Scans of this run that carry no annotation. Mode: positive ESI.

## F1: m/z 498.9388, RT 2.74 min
Tall (over 30%): 132.102	220.103	237.131	350.213	438.242	449.243	451.267	496.259
Medium (10 to 30%): 203.134	213.125	227.098	479.269	497.211	497.240

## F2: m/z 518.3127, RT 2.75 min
Tall (over 30%): 518.313
Medium (10 to 30%): 133.085	217.105	268.150	473.261	500.293	500.319	501.258	503.311	509.886	516.324
Short (up to 10%): 136.072	416.221	445.264

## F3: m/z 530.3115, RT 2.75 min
Tall (over 30%): 120.079	249.121	253.117	277.118
Medium (10 to 30%): 121.084	166.083	186.089	204.119	278.128	292.176	530.319
Short (up to 10%): 364.159	382.169	424.271

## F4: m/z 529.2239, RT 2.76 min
Tall (over 30%): 526.290	529.225
Medium (10 to 30%): 249.122	253.119	277.118	364.149	527.296
Short (up to 10%): 120.081	166.086	248.144	365.152	473.195	511.222	526.637

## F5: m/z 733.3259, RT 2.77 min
Tall (over 30%): 175.072	242.075	318.167	445.241	542.270	700.387	703.702	709.430	733.331
Medium (10 to 30%): 199.066	269.120	377.241	378.133	645.298

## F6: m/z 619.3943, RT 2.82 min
Tall (over 30%): 248.148	292.176	336.203	380.221	471.244	554.342	574.342	575.340	592.346	602.313	604.349	605.367	617.549
Medium (10 to 30%): 539.241

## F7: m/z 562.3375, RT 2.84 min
Tall (over 30%): 133.083	187.107	280.130	543.295	544.339	547.336	548.324
Medium (10 to 30%): 136.069	150.965	177.112	283.115	441.251	517.738	547.022

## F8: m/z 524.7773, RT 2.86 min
Tall (over 30%): 136.075	171.147	175.117	199.141	344.178	362.208	425.706	426.212	524.780
Medium (10 to 30%): 199.174	200.144	225.133	256.145	426.708

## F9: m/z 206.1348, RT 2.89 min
Tall (over 30%): 206.135
Medium (10 to 30%): 188.127
Short (up to 10%): 151.099	175.109	189.134

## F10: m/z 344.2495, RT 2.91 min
Tall (over 30%): 89.057	185.162	213.156
Medium (10 to 30%): 162.122	176.024	181.096	211.140	214.160	227.180	231.167	245.194	246.148	282.076	319.069

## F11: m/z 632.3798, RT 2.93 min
Tall (over 30%): 306.187	350.215	394.243	438.274	632.385
Medium (10 to 30%): 262.168	395.243	480.287	482.308	591.367	629.313	629.518	630.322
Short (up to 10%): 307.185

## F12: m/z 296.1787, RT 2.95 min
Tall (over 30%): 89.057	102.069	109.072	133.084	133.116	177.109
Medium (10 to 30%): 143.117	155.102	211.106	250.122	261.134	275.176	277.079	281.269

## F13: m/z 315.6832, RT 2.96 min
Tall (over 30%): 97.102	133.083	134.083	156.104	173.077	185.161	189.041	189.117	219.137	251.149	272.133	307.127	307.166	307.967

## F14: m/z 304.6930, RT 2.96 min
Tall (over 30%): 89.057	119.103	132.103	133.084	177.113	303.185
Medium (10 to 30%): 107.083	116.070	144.101	177.090	221.123	274.180	290.145	297.189

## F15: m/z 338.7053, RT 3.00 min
Tall (over 30%): 89.061	133.083	221.133	262.157	306.189	329.190	337.173
Medium (10 to 30%): 166.084	196.081	239.144	241.070	257.154	261.137	337.204

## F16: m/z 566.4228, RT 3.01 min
Tall (over 30%): 566.425
Medium (10 to 30%): 209.169	228.198	538.014	548.424	553.867	564.357
Short (up to 10%): 306.135	321.103	359.227	389.227	452.355	495.753	564.734

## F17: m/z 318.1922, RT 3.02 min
Tall (over 30%): 89.058	133.083	177.113
Medium (10 to 30%): 221.135
Short (up to 10%): 87.043	90.061	99.042	102.066	134.091	146.090	193.048	265.159	266.168	283.180

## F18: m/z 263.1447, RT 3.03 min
Tall (over 30%): 171.100	227.126	245.139	246.141
Medium (10 to 30%): 97.100	173.109	189.123	228.130
Short (up to 10%): 125.095	219.103	222.021	227.176	229.116	247.144

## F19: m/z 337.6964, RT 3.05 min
Tall (over 30%): 123.078	133.084	165.108	171.064	185.105	189.036	205.019	221.135	229.133	259.124	261.143	277.145	318.702	321.144

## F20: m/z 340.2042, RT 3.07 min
Tall (over 30%): 89.057	133.084	177.111
Medium (10 to 30%): 90.058	146.093	155.097	221.138	265.161
Short (up to 10%): 102.063	223.151	283.174	307.168	309.184	338.170

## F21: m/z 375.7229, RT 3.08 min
Tall (over 30%): 89.062	159.093	177.113	204.114	220.149	230.104	248.147	251.166	283.183	293.171	299.275	340.180	353.244	357.277

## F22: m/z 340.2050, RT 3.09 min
Tall (over 30%): 89.058	133.084	177.110
Medium (10 to 30%): 105.059	117.091	130.161	155.094	166.998	179.136	199.125	243.147	306.891	310.183	338.189

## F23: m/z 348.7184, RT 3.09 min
Tall (over 30%): 89.057	133.086	177.110
Medium (10 to 30%): 87.042	161.116	199.125	220.132	221.137	265.156	266.162	271.176	327.208	340.214	340.705

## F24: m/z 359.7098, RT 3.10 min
Tall (over 30%): 89.056	133.084	166.088	177.110	210.114	340.210	340.714	351.194
Medium (10 to 30%): 117.091	127.070	221.132	261.128	265.162	350.212

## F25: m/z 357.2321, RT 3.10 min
Tall (over 30%): 89.056	103.050	103.075	133.081	159.036	177.113	187.107	199.129	309.237	340.206	340.709	355.143
Medium (10 to 30%): 268.096	327.209

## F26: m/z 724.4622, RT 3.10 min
Tall (over 30%): 724.469
Medium (10 to 30%): 136.075	308.191	472.246	666.535	713.908	721.861	722.374
Short (up to 10%): 102.053	206.133	290.189	351.174	512.227	676.537

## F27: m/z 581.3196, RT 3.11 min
Tall (over 30%): 185.164	213.159	312.226	581.327
Medium (10 to 30%): 214.162	344.182	387.195	475.284	475.738
Short (up to 10%): 86.093	425.716	447.303	579.379	579.813

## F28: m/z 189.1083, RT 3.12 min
Tall (over 30%): 125.094	171.100	189.111
Medium (10 to 30%): 97.101
Short (up to 10%): 98.108	153.090	172.104

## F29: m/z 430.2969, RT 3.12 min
Tall (over 30%): 243.027	261.041	413.273	430.300
Medium (10 to 30%): 89.056	116.074	134.059	210.112	225.019	228.121	244.086	293.203	294.199	348.227

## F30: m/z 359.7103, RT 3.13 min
Tall (over 30%): 133.085	193.046	227.175
Medium (10 to 30%): 111.051	177.114	199.182	245.172	245.193	343.130
Short (up to 10%): 132.099	149.134	172.093	231.085	349.220

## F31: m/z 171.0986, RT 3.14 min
Tall (over 30%): 125.093
Medium (10 to 30%): 97.097	171.099
Short (up to 10%): 79.053	85.065	101.095	107.081	126.099	135.081	155.068

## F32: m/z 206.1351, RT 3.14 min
Tall (over 30%): 171.099	189.112	206.136
Medium (10 to 30%): 188.128	190.118
Short (up to 10%): 97.097	124.039	190.209

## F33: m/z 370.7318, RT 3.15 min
Tall (over 30%): 89.059	133.084	177.110	362.224
Medium (10 to 30%): 178.116	199.123	221.139	221.177	276.116	318.699	353.178	353.216	362.726
Short (up to 10%): 263.166

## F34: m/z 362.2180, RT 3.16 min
Tall (over 30%): 89.058	133.084	177.111
Medium (10 to 30%): 80.053	146.092	155.098	193.046	221.139	343.135	362.218
Short (up to 10%): 87.040	134.087	142.086	194.048

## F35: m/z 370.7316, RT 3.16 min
Tall (over 30%): 89.058	103.035	133.085	188.111	351.200	353.217	354.229	362.229
Medium (10 to 30%): 144.073	157.099	243.143	323.188	350.112	351.150

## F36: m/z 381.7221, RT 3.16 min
Tall (over 30%): 89.059	133.088	166.090	373.695
Medium (10 to 30%): 120.070	121.061	167.087	168.101	233.126	351.697	363.191	363.238	376.966	380.206

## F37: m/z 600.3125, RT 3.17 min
Tall (over 30%): 116.067	129.101	159.081	167.108	173.128	215.099	261.172	326.138	334.176	527.531	543.586	597.337	598.346	600.321

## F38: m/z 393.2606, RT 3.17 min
Tall (over 30%): 89.068	110.070	132.102	133.081	177.114	179.072	191.086	233.077	233.171	239.139	241.855	315.181	367.823	391.694

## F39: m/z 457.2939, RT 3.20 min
Tall (over 30%): 89.057	104.084	147.100	175.132	178.113	185.148	228.118	249.168	267.176	297.202	304.214	392.185	443.299	454.756

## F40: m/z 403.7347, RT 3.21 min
Tall (over 30%): 89.056	133.084	177.111	210.113	232.130	395.228
Medium (10 to 30%): 144.074	175.094	188.099	221.136	243.149	384.231	395.725	397.248

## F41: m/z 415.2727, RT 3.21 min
Tall (over 30%): 89.062	105.067	116.068	117.051	131.065	133.091	177.109	185.164	193.065	209.158	228.125	237.025	279.166	336.196

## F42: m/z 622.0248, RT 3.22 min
Tall (over 30%): 622.032
Medium (10 to 30%): 133.085	420.094	516.286	540.011	606.647	615.542
Short (up to 10%): 232.926	325.710	367.115	417.254	554.518	586.246	602.049

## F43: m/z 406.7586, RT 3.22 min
Tall (over 30%): 405.243
Medium (10 to 30%): 133.083
Short (up to 10%): 89.046	103.036	103.074	105.034	135.101	161.984	185.164	221.145	265.165	284.971	367.727	391.243

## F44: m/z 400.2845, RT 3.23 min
Tall (over 30%): 133.083	383.266	384.270	400.290
Medium (10 to 30%): 102.075	147.061	159.094	235.118	249.169	267.173	325.215	340.701	363.102	398.237

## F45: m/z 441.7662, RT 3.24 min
Tall (over 30%): 86.097	108.048	117.089	119.081	176.118	177.108	227.142	260.143	362.135	362.206	401.153	425.188	426.722	439.323

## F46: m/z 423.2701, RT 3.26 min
Tall (over 30%): 89.060	133.083	177.110	232.127
Medium (10 to 30%): 195.095	233.064	254.138	265.171	295.131	406.753	414.768	415.266	417.232	421.229

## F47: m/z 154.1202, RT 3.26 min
Tall (over 30%): 127.115	154.121
Short (up to 10%): 107.045

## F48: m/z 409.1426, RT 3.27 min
Tall (over 30%): 133.084	409.138
Medium (10 to 30%): 89.059	120.081	134.084	175.087	177.106	178.111	191.177	233.183	283.165	329.221	400.206	401.232

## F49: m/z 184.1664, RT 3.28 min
Tall (over 30%): 184.167
Medium (10 to 30%): 141.956	159.966	163.111
Short (up to 10%): 90.946	124.946	127.112	127.979	167.107

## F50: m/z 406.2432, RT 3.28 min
Tall (over 30%): 89.063	103.036	109.104	110.069	131.068	133.084	193.047	199.122	292.180	324.884	396.811	398.803	406.248
Medium (10 to 30%): 265.159

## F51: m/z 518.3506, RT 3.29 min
Tall (over 30%): 81.067	133.083	173.075	221.132	249.107	255.156	384.180	455.029	480.470	501.323	515.286	518.357
Medium (10 to 30%): 113.055	380.736

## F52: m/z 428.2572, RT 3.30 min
Tall (over 30%): 89.058	133.083	177.113
Medium (10 to 30%): 117.090	131.066	140.074	175.096	199.123	221.136	265.165	309.183	409.833	421.762	428.261

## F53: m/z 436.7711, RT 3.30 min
Tall (over 30%): 89.057	133.084	177.111
Medium (10 to 30%): 131.071	155.097	175.095	221.134	243.150	265.164	428.266
Short (up to 10%): 103.037	327.199	353.224	428.761

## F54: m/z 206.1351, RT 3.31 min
Tall (over 30%): 188.127	206.138
Medium (10 to 30%): 76.071	95.052	102.056	170.116	190.135
Short (up to 10%): 178.123

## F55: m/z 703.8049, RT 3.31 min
Tall (over 30%): 703.800
Medium (10 to 30%): 120.080	189.121	206.146	213.092	249.117	277.113	278.111	401.204	407.144	420.225	536.237	693.304	701.770

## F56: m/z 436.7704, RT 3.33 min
Tall (over 30%): 89.059	103.037	104.077	133.083	155.100	157.086	159.086	177.107	237.136	435.218
Medium (10 to 30%): 161.135	199.122	240.171	415.260

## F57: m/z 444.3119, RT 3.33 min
Tall (over 30%): 133.090	427.279	428.292
Medium (10 to 30%): 89.057	103.036	103.077	177.108	191.124	229.136	268.185	295.173	314.145	372.716	437.272

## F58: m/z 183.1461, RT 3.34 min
Tall (over 30%): 156.135	183.147
Medium (10 to 30%): 141.957	157.138	159.967
Short (up to 10%): 95.088	142.959	155.058	161.095

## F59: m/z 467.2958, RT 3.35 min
Tall (over 30%): 89.056	133.083	461.269
Medium (10 to 30%): 177.111	230.149	252.164	265.155	276.155	317.698	450.271	451.282	458.784
Short (up to 10%): 414.764	459.297

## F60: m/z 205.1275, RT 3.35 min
Tall (over 30%): 97.991	102.060	131.009	149.065	163.110	171.133	174.112	178.119	188.123	205.129
Medium (10 to 30%): 124.966

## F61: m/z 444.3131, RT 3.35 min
Tall (over 30%): 103.034	427.290	428.296	444.316
Medium (10 to 30%): 103.073	133.085	147.100	163.133	183.116	217.104	221.115	312.227	381.155	433.774

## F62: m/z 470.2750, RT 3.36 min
Tall (over 30%): 89.058	133.085	177.112	188.101	232.126	450.771	459.286	461.257	461.762
Medium (10 to 30%): 221.137	228.118	276.158	458.799	468.306

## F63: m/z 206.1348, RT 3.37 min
Tall (over 30%): 206.136
Short (up to 10%): 102.053	105.069	188.123

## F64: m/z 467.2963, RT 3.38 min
Tall (over 30%): 89.061	133.084	191.100
Medium (10 to 30%): 161.098	166.089	177.108	262.125	271.025	353.211	353.247	415.247	421.695	436.221	443.209

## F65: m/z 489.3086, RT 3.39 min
Tall (over 30%): 89.058	133.084	177.109	471.317	472.298	480.796	481.300
Medium (10 to 30%): 155.095	178.115	193.049	221.136	252.162	483.289	487.218

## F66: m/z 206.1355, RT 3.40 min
Tall (over 30%): 206.139
Medium (10 to 30%): 151.100	188.107
Short (up to 10%): 99.041	100.988	153.109	175.113	187.144	188.126

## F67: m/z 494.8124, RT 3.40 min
Tall (over 30%): 193.047	475.213	493.293
Medium (10 to 30%): 133.085	237.080	238.073	476.214	492.246
Short (up to 10%): 95.049	149.016	194.049	281.085	492.199	493.235

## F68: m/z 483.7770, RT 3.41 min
Tall (over 30%): 89.057	103.037	133.083
Medium (10 to 30%): 177.114	244.088	254.138	257.115	265.164	267.142	277.207	318.162	322.032	335.180	371.223

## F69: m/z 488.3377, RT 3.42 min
Tall (over 30%): 89.057	103.039	133.087	147.098	177.109	191.126	243.152	471.322	472.301	480.795	488.342
Medium (10 to 30%): 175.085	206.135	232.119

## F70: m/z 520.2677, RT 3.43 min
Tall (over 30%): 89.057	517.291	518.291
Medium (10 to 30%): 110.094	113.054	129.097	137.055	253.092	255.050	319.108	479.237	489.485	517.784	518.345

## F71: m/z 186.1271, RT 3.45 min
Tall (over 30%): 127.090	145.103	186.130
Medium (10 to 30%): 139.110	163.109	163.943	164.119
Short (up to 10%): 145.067	149.095	159.134	163.210	181.126

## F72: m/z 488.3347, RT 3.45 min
Tall (over 30%): 89.056	121.061	133.083	172.081	193.046	252.122	281.106	287.183	292.686	317.158	359.144	360.209	404.175	471.319

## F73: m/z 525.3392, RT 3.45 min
Tall (over 30%): 89.057	89.075	133.088	177.113	221.132	265.163	294.683	441.262	523.276	525.337
Medium (10 to 30%): 148.066	159.045	182.161	251.101

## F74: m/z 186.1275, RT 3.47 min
Tall (over 30%): 163.114	186.128
Medium (10 to 30%): 99.067	116.947	127.090	128.949	139.111	145.103	146.106	158.122	164.107	168.099
Short (up to 10%): 181.129

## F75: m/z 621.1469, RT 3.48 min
Tall (over 30%): 311.077
Medium (10 to 30%): 227.922	237.007	245.099	291.950	312.075	313.074	333.061	338.021	475.986	614.342	618.304	618.584	618.651

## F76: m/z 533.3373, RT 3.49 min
Tall (over 30%): 133.085	193.047	309.204	333.062	515.337	519.238	524.830	527.812
Medium (10 to 30%): 177.108	235.112	447.253	508.796	518.293	525.318

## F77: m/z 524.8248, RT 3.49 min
Tall (over 30%): 89.057	103.040	104.040	113.061	131.066	133.084	177.115	191.097	221.140	279.148	314.199	317.698	331.200	523.253

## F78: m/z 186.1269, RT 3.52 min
Tall (over 30%): 145.101	163.113	186.128
Medium (10 to 30%): 113.026	127.086	129.968	130.116	133.104	139.109	164.112
Short (up to 10%): 161.097	162.002	171.137

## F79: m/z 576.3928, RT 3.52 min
Tall (over 30%): 133.079	187.139	237.072	559.368	576.391
Medium (10 to 30%): 125.095	129.117	143.108	227.054	274.138	386.251	390.985	437.269	478.310

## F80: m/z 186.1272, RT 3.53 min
Tall (over 30%): 139.109	163.111
Medium (10 to 30%): 81.074	93.068	111.112	127.092	140.066	145.104	146.958	162.005	164.116
Short (up to 10%): 99.060	182.125

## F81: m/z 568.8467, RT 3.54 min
Tall (over 30%): 89.058	133.084	177.111	567.289
Medium (10 to 30%): 175.092	221.140	223.155	295.693	309.195	326.135	353.210	366.174	560.842	568.855

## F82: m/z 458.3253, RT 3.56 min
Tall (over 30%): 441.304	442.311	458.330
Medium (10 to 30%): 87.044	102.066	104.073	118.084	147.100	161.114	228.114	256.112	263.183	291.193	306.205

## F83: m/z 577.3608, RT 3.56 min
Tall (over 30%): 89.060	103.043	133.082	193.044	237.075	559.363	563.278	571.329
Medium (10 to 30%): 177.111	355.190	570.372	574.324	575.612	577.363

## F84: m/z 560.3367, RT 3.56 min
Tall (over 30%): 89.059	99.083	103.043	133.086	136.074	177.114	221.132
Medium (10 to 30%): 175.092	191.127	200.126	265.161	302.166	340.141	553.824

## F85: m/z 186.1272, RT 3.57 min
Tall (over 30%): 145.105	146.100	152.108	163.113	168.104	169.118	181.124
Medium (10 to 30%): 97.095	99.064	121.008
Short (up to 10%): 127.086

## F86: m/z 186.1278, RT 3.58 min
Tall (over 30%): 127.098	145.101	163.113	186.129
Medium (10 to 30%): 128.109	133.099	139.109	164.113	169.098	169.117	181.126
Short (up to 10%): 101.037

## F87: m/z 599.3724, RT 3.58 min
Tall (over 30%): 89.056	133.084	177.114	221.135	584.355	590.858	593.346
Medium (10 to 30%): 91.072	265.170	276.154	327.199	331.199	393.180	597.008

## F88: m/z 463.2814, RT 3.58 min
Tall (over 30%): 463.288
Medium (10 to 30%): 461.273
Short (up to 10%): 89.055	132.076	156.100	213.086	215.146	223.105	327.018	371.218	402.240	427.216	444.281	445.236

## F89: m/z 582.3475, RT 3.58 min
Tall (over 30%): 89.056	133.083	177.108	265.167	309.189	370.218	547.609
Medium (10 to 30%): 221.136	287.082	384.193	399.772	504.789	580.262	580.315

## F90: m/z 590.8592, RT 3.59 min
Tall (over 30%): 89.058	133.086	177.111	221.140	243.147	402.228	574.290	584.765	588.468
Medium (10 to 30%): 101.056	228.127	295.704	355.226	410.877

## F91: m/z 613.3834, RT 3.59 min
Tall (over 30%): 133.085	177.111	611.318
Medium (10 to 30%): 89.059	102.063	178.110	199.147	221.141	243.154	263.149	295.685	441.272	591.385	613.378

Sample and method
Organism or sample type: Homo sapiens
Instrument: maXis
Preparation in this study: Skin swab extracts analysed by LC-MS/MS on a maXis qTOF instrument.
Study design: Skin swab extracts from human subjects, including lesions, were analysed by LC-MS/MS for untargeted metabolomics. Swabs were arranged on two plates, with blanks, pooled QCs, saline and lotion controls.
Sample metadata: material: skin swab extract
Title: skin swabs
Repository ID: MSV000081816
